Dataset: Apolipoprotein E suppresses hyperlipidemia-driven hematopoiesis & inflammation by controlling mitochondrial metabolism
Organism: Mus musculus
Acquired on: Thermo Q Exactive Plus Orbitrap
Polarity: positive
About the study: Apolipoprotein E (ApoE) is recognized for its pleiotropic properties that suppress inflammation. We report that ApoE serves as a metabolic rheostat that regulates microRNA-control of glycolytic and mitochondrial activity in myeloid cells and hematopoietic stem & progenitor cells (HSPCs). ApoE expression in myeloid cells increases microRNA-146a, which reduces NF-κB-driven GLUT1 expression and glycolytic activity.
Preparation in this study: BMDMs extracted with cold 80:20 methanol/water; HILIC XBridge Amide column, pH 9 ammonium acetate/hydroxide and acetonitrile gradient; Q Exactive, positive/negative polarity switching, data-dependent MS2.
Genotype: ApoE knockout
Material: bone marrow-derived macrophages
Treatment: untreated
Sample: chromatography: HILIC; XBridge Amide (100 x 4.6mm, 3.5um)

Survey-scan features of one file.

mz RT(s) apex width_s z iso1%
110.0712 264 8.1e4 51 - -
326.8434 264 8.0e4 25 - -
102.0913 264 7.5e4 53 - -
290.1959 264 6.7e4 41 - -
80.0495 264 6.1e4 101 - -
187.1076 264 5.3e4 31 - -
225.1889 264 4.8e4 99 - -
596.7493 264 4.6e4 21 - -
187.0574 264 3.9e4 17 - -
143.0814 266 2.3e5 36 - -
215.1276 266 2.0e5 36 - -
158.1538 266 1.9e5 53 - -
141.9127 266 1.9e5 51 - -
190.1436 266 1.3e5 48 - -
282.1908 266 1.3e5 48 - -
322.8469 266 1.2e5 29 - -
194.1176 266 1.1e5 48 - -
422.1947 266 1.1e5 46 - -
237.9110 266 9.8e4 31 - -
364.1417 266 9.3e4 67 - -
250.9411 266 8.8e4 31 - -
222.1486 266 7.7e4 43 - -
125.9388 266 7.1e4 48 - -
381.1680 266 6.8e4 38 - -
331.2222 266 6.5e4 43 - -
119.0896 266 6.5e4 99 - -
248.1491 266 6.4e4 32 - -
260.1491 266 6.3e4 33 - -
242.8642 266 6.3e4 46 - -
187.0614 266 6.2e4 34 - -
139.0502 266 6.0e4 39 - -
527.7463 266 6.0e4 31 - -
144.1019 266 5.8e4 96 - -
359.1239 266 5.6e4 24 - -
86.0600 266 5.5e4 48 - -
419.3148 266 4.0e4 17 - -
369.3833 266 3.8e4 40 - -
442.7685 266 3.8e4 21 - -
310.1311 268 1.7e5 50 - -
293.8955 268 1.3e5 43 - -
155.0701 268 1.3e5 32 - -
189.0573 268 7.9e4 31 - -
193.1182 268 7.1e4 32 - -
188.1280 268 5.1e4 22 - -
414.2691 268 5.1e4 22 - -
211.0121 268 4.4e4 10 - -
96.0443 268 4.4e4 84 - -
249.1344 268 4.3e4 31 - -
170.1174 268 4.1e4 21 - -
123.9407 269 8.3e5 51 - -
131.1179 269 5.3e5 115 - -
172.0966 269 3.4e5 36 - -
208.9181 269 3.2e5 48 - -
107.9667 269 3.0e5 50 - -
94.0525 269 2.6e5 115 - -
243.1337 269 1.7e5 39 - -
116.1069 269 1.5e5 60 - -
426.7946 269 1.2e5 36 - -
248.1698 269 1.1e5 60 - -
341.8171 269 1.1e5 43 - -
227.1637 269 9.5e4 32 - -
165.1134 269 9.5e4 103 - -
238.1647 269 9.1e4 51 - -
274.1645 269 8.8e4 38 - -
90.0913 269 8.7e4 53 - -
511.7722 269 8.1e4 38 - -
226.8901 269 7.6e4 44 - -
158.0811 269 7.4e4 32 - -
228.2320 269 7.3e4 115 - -
122.0713 269 7.2e4 101 - -
209.1031 269 6.5e4 31 - -
166.0974 269 6.2e4 45 - -
230.1502 269 5.7e4 31 - -
283.1303 269 5.1e4 31 - -
259.2015 269 4.9e4 39 - -
210.1335 269 4.9e4 38 - -
151.1027 269 4.7e4 20 - -
444.3314 269 4.4e4 45 - -
279.1564 269 4.3e4 48 - -
290.1052 269 4.3e4 99 - -
176.0917 269 4.2e4 43 - -
140.0817 269 3.8e4 24 - -
402.0971 269 3.8e4 9 - -
224.8920 271 5.1e5 46 - -
67.0418 271 3.0e5 116 - -
309.8694 271 3.0e5 44 - -
325.8432 271 3.0e5 43 - -
240.8660 271 2.9e5 48 - -
97.0760 271 1.7e5 108 - -
218.1385 271 1.3e5 21 - -
100.1120 271 1.2e5 79 - -
199.1076 271 1.1e5 118 - -
268.1036 271 1.1e5 81 - -
298.1855 271 1.1e5 36 - -
111.0552 271 1.1e5 40 - -
111.0916 271 1.0e5 101 - -
282.1463 271 8.9e4 43 - -
327.8409 271 6.3e4 38 - -
142.0862 271 6.2e4 39 - -
399.2499 271 5.4e4 76 - -
